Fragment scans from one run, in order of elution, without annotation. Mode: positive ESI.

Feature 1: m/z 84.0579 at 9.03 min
high (over 25%): 84.0560; 57.0536; 56.0502

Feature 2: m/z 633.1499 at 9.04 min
high (over 25%): 633.1490 | low (up to 5%): 628.4737; 620.7735; 546.1753; 487.2924; 314.9017; 169.2109; 132.9742; 73.0658

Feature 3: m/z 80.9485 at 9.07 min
high (over 25%): 54.0346 | mid (5 to 25%): 80.9483; 79.0547 | low (up to 5%): 52.9382

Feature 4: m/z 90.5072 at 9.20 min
high (over 25%): 72.0813 | mid (5 to 25%): 72.0448; 70.0659 | low (up to 5%): 79.0466

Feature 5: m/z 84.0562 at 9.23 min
high (over 25%): 84.0562; 57.0535; 56.0502

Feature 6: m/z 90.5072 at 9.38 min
high (over 25%): 72.0813 | mid (5 to 25%): 72.0450 | low (up to 5%): 59.0371

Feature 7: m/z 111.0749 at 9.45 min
high (over 25%): 97.0098; 88.0046 | mid (5 to 25%): 70.0657 | low (up to 5%): 106.0150; 100.0140; 98.9616; 96.0688; 94.0654; 83.0610; 78.9992; 70.0405; 70.0292; 69.0453; 68.0500; 57.9354

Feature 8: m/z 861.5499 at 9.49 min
high (over 25%): 415.1745; 163.1115; 107.0493 | mid (5 to 25%): 861.5474; 619.2896; 581.2368; 563.2283; 527.2997; 471.2365; 219.1743; 149.0594; 147.0803; 83.0495 | low (up to 5%): 731.4106; 675.3495; 583.3605; 314.1729; 309.1310; 267.1215; 249.1098; 205.1219; 203.1422; 159.0801; 121.0646

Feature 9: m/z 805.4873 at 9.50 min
high (over 25%): 415.1741; 163.1116; 107.0493 | mid (5 to 25%): 563.2272; 527.3007; 471.2372; 219.1737; 149.0594; 147.0803; 83.0496 | low (up to 5%): 731.4105; 675.3557; 619.2886; 581.2379; 309.1343; 267.1222; 205.1222; 159.0802; 121.0648; 91.0546; 57.0705

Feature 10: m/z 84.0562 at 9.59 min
high (over 25%): 84.0562; 57.0535; 56.0502 | low (up to 5%): 67.0548; 67.0298

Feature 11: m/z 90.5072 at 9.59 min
high (over 25%): 72.0813 | mid (5 to 25%): 72.0449 | low (up to 5%): 73.0532; 55.0549

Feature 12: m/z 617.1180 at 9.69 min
high (over 25%): 617.1172 | low (up to 5%): 577.8012; 525.5659; 511.0991; 153.0277; 133.1012; 51.0162

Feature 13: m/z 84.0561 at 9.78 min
high (over 25%): 84.0562; 57.0535; 56.0502 | low (up to 5%): 67.0549; 67.0297

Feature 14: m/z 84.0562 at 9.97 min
high (over 25%): 84.0562; 57.0535; 56.0502 | low (up to 5%): 67.0548; 67.0298

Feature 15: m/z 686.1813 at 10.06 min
high (over 25%): 355.0692; 299.0612; 285.0090; 283.0301; 225.0426; 223.0635; 114.0737; 91.0578; 73.0474 | mid (5 to 25%): 429.0887; 371.1008; 359.0271; 297.0812; 281.0507; 268.9774; 266.9985; 227.0216; 167.0554 | low (up to 5%): 524.5696; 504.8000; 459.2991; 373.0759; 355.0249; 324.9887; 303.0192; 149.0450; 132.1326; 66.0398

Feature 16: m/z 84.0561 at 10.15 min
high (over 25%): 84.0562; 57.0535; 56.0502 | low (up to 5%): 67.0548; 67.0297

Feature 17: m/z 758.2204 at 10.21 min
high (over 25%): 359.0279; 299.0610; 225.0425; 167.0553; 149.0448; 114.0735; 91.0577; 73.0473 | mid (5 to 25%): 503.1074; 429.0877; 415.0351; 355.0691; 344.9762; 342.9969; 285.0096; 283.0302; 281.0501; 268.9762; 266.9982; 239.0945; 227.0221; 221.0837; 190.0715 | low (up to 5%): 367.9947; 341.0172; 324.9844; 322.0769; 75.0266

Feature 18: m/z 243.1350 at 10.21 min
high (over 25%): 243.1360; 220.1186; 202.1091; 161.0820 | mid (5 to 25%): 179.0934; 134.0711; 120.0557; 67.0345; 56.0501

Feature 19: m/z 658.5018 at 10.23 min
high (over 25%): 658.5002 | mid (5 to 25%): 546.3766; 434.2507 | low (up to 5%): 416.2407; 322.1239; 304.1140; 262.2797; 245.1098; 227.0906; 135.0802; 71.1007

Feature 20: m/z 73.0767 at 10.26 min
high (over 25%): 73.0765; 56.0502 | low (up to 5%): 70.0632; 58.0614

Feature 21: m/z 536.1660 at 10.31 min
high (over 25%): 299.0611; 167.0554; 91.0578 | mid (5 to 25%): 503.1062; 415.0369; 359.0294; 344.9758; 322.0769; 283.0305; 281.0496; 266.9982; 239.0945; 225.0435; 190.0705; 149.0449; 114.0738; 73.0474 | low (up to 5%): 502.2060; 487.7637; 367.9931; 342.9965; 261.0904; 227.0257; 223.0639; 221.0842; 194.0882; 158.9256; 94.0597

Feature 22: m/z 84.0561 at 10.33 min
high (over 25%): 84.0562; 57.0535; 56.0502 | low (up to 5%): 69.0579; 67.0547; 67.0296

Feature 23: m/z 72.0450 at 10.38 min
high (over 25%): 72.0449; 57.0580; 55.0549 | mid (5 to 25%): 56.0502; 55.0186 | low (up to 5%): 70.0656; 53.0394

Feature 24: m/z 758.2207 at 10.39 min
high (over 25%): 359.0276; 299.0609; 225.0425; 167.0552; 149.0446; 114.0734; 91.0577; 73.0473 | mid (5 to 25%): 503.1069; 429.0880; 415.0359; 355.0692; 344.9757; 342.9962; 322.0771; 285.0091; 283.0298; 281.0501; 268.9776; 266.9986; 239.0945; 227.0217; 221.0839; 190.0713 | low (up to 5%): 367.9913; 341.0163; 324.9851; 295.1030

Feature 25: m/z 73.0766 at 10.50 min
high (over 25%): 73.0765; 56.0502 | mid (5 to 25%): 56.0582 | low (up to 5%): 70.8455

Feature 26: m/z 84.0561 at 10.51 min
high (over 25%): 84.0562; 57.0535; 56.0502 | low (up to 5%): 67.0547; 67.0297

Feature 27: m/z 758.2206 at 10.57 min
high (over 25%): 359.0277; 299.0610; 225.0426; 167.0552; 149.0447; 114.0735; 91.0577; 73.0473 | mid (5 to 25%): 503.1069; 429.0880; 415.0361; 355.0691; 344.9757; 342.9964; 322.0770; 285.0090; 283.0298; 281.0503; 268.9778; 266.9985; 239.0946; 227.0219; 221.0841; 190.0713 | low (up to 5%): 367.9912; 341.0169; 324.9861; 295.1023

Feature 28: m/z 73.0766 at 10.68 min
high (over 25%): 73.0765; 56.0502 | low (up to 5%): 70.9569; 70.9534; 58.0611

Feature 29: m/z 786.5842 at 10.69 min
high (over 25%): 786.5829; 562.3324 | mid (5 to 25%): 674.4603; 544.3273; 450.2108; 432.1981 | low (up to 5%): 768.9182; 663.2932; 648.0765; 635.0227; 600.3844; 488.2635; 376.1352; 281.1010; 149.9760

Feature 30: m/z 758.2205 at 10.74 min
high (over 25%): 359.0272; 299.0611; 239.0947; 225.0422; 167.0554; 114.0735; 91.0577; 73.0474 | mid (5 to 25%): 503.1079; 429.0875; 415.0363; 355.0689; 344.9744; 342.9973; 285.0100; 283.0297; 281.0501; 268.9778; 266.9989; 221.0843; 190.0712; 149.0445 | low (up to 5%): 367.9919; 341.0186; 324.9866; 322.0763; 227.0215; 93.0369

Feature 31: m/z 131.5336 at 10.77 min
high (over 25%): 86.0968 | low (up to 5%): 98.0480; 87.9914; 72.0814; 71.0984; 69.0704; 59.0611

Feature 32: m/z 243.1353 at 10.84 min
high (over 25%): 243.1346; 220.1191; 202.1086; 161.0822 | mid (5 to 25%): 226.1704; 216.1240; 179.0923; 134.0715; 132.0551; 120.0556; 106.9509; 68.0500; 64.8972

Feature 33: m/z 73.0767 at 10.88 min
high (over 25%): 73.0766; 56.0502 | low (up to 5%): 58.0614

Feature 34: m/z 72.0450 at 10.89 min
high (over 25%): 72.0450; 57.0580; 55.0550 | mid (5 to 25%): 56.0502; 55.0186 | low (up to 5%): 70.0656; 54.0346; 53.0393

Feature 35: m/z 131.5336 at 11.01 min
high (over 25%): 86.0968 | low (up to 5%): 105.0453; 91.0294; 85.0767; 69.0703

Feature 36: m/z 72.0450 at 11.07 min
high (over 25%): 72.0449; 57.0580; 55.0550 | mid (5 to 25%): 70.0657; 56.0502; 55.0186 | low (up to 5%): 54.0345; 53.0393

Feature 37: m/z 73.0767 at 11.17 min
high (over 25%): 73.0766; 56.0502 | low (up to 5%): 70.9303; 70.9271; 63.8882; 58.0613

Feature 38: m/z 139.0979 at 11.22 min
high (over 25%): 139.0977; 122.0714; 97.0763 | mid (5 to 25%): 122.0964; 122.0796; 121.0757; 112.0871; 98.0715; 98.0478; 96.0812; 95.0606; 94.0655; 81.0451; 80.0501; 72.0813; 71.0610; 70.0657; 56.0502; 55.0550 | low (up to 5%): 112.0508; 111.0921; 98.0968; 98.0798; 96.0561; 85.0512; 82.0658; 57.0536; 57.0454

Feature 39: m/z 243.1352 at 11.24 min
high (over 25%): 243.1389; 220.1184; 202.1083; 161.0818 | mid (5 to 25%): 179.0925; 134.0710; 122.0713; 120.0559; 110.0717; 106.9506 | low (up to 5%): 163.0958

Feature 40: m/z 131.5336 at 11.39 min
high (over 25%): 86.0968 | low (up to 5%): 105.9214; 105.0450; 85.0766; 72.0813; 69.0707

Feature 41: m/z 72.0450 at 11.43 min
high (over 25%): 72.0449; 57.0580; 55.0549 | mid (5 to 25%): 70.0657; 56.0502; 55.0186 | low (up to 5%): 54.0345; 53.0392

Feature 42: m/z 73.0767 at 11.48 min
high (over 25%): 73.0766; 56.0502 | low (up to 5%): 58.0613

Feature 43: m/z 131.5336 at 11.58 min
high (over 25%): 86.0968 | mid (5 to 25%): 105.0449 | low (up to 5%): 104.0497; 91.0295; 78.0343; 72.0814; 69.0706; 57.0706

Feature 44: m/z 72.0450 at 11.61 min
high (over 25%): 72.0449; 57.0580; 55.0549 | mid (5 to 25%): 56.0502; 55.0186 | low (up to 5%): 70.0658; 54.0344; 53.0392

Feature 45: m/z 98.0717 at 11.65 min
high (over 25%): 98.0717 | mid (5 to 25%): 81.0452; 71.0609; 57.0454; 56.0502 | low (up to 5%): 83.0563; 81.0704; 81.0526; 80.0500; 71.0690; 70.0657; 57.0534; 55.0549; 54.0345

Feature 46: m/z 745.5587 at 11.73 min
high (over 25%): 745.5549 | mid (5 to 25%): 633.4317; 521.3091; 409.1825 | low (up to 5%): 538.2805; 466.3727; 461.1112

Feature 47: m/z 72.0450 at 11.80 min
high (over 25%): 72.0449; 57.0580; 55.0549; 55.0185 | mid (5 to 25%): 70.0656; 56.0502 | low (up to 5%): 53.0393

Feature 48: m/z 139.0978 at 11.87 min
high (over 25%): 139.0978; 122.0715; 97.0763 | mid (5 to 25%): 122.0969; 122.0794; 121.0766; 112.0874; 98.0716; 98.0605; 98.0480; 97.0640; 96.0811; 96.0559; 95.0610; 81.0452; 80.0500; 72.0814; 70.0658; 57.0455; 56.0503; 55.0551 | low (up to 5%): 111.0917; 71.0612; 69.0454; 59.0611; 58.0296; 57.0535; 54.0347

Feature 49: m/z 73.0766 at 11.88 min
high (over 25%): 73.0765; 56.0502 | low (up to 5%): 58.0613; 57.0579; 56.0219

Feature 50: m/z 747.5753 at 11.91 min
high (over 25%): 747.5707 | mid (5 to 25%): 635.4516; 523.3234; 85.0764 | low (up to 5%): 411.2041; 256.8579

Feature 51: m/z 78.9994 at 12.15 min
high (over 25%): 63.9984 | mid (5 to 25%): 76.1224; 74.2153; 71.6589; 71.6555; 63.2947; 61.0112; 53.4958

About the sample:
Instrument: Q Exactive Plus
Study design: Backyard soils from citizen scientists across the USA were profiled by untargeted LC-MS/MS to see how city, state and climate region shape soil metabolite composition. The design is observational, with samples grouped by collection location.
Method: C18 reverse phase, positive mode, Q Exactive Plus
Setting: city: Newalla
State: OK
Extract: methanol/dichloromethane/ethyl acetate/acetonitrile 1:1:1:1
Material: backyard soil
Project: Universtiy of Oklahoma USA soils 2019
